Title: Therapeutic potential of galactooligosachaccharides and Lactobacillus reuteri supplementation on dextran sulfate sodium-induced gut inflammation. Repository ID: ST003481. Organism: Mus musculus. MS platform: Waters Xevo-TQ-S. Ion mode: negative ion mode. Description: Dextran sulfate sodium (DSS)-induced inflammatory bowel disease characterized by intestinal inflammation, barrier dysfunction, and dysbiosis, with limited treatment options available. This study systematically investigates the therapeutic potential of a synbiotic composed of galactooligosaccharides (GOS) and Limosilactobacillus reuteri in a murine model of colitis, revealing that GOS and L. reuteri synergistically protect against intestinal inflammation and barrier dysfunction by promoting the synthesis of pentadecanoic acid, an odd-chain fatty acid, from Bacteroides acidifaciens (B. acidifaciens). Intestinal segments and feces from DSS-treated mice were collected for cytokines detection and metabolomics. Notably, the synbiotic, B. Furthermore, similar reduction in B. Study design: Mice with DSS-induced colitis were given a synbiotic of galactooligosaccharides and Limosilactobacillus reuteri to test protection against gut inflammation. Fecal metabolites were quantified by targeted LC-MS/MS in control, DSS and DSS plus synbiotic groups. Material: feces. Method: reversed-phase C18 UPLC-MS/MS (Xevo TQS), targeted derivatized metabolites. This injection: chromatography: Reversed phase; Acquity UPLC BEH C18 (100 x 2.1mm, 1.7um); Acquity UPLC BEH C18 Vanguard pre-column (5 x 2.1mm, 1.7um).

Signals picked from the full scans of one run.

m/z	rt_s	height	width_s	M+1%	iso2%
286.000	302	1.1e4	1	-	-
291.140	303	4.5e3	3	-	-
418.900	307	1.1e4	2	-	-
225.000	308	5.3e3	3	-	-
222.000	309	5.8e6	4	-	-
291.140	310	1.1e3	2	-	-
286.000	316	9.3e4	5	-	-
225.000	320	1.1e6	5	-	-
529.000	320	1.6e4	3	-	-
222.000	321	4.5e7	4	-	-
291.140	322	3.9e3	1	-	-
301.900	322	1.1e4	1	-	-
407.000	327	4.2e3	1	-	-
407.000	330	6.5e3	2	-	-
225.000	330	8.2e3	2	-	-
291.140	333	6.8e3	2	-	-
301.900	336	1.4e5	4	-	-
373.000	336	2.5e3	2	-	-
407.000	337	2.1e4	2	-	-
225.000	337	4.5e3	2	-	-
225.000	340	7.5e3	5	-	-
291.140	344	1.9e6	3	-	-
286.000	345	1.3e4	2	-	-
225.000	346	1.3e4	2	-	-
301.900	347	3.3e3	2	-	-
373.000	352	9.2e5	3	-	-
225.000	354	9.1e3	2	-	-
407.000	355	6.5e2	1	-	-
291.140	355	4.0e3	1	-	-
286.000	356	3.4e3	1	-	-
301.900	356	2.7e2	2	-	-
398.100	356	1.9e2	2	-	-
292.000	356	9.4e1	3	-	-
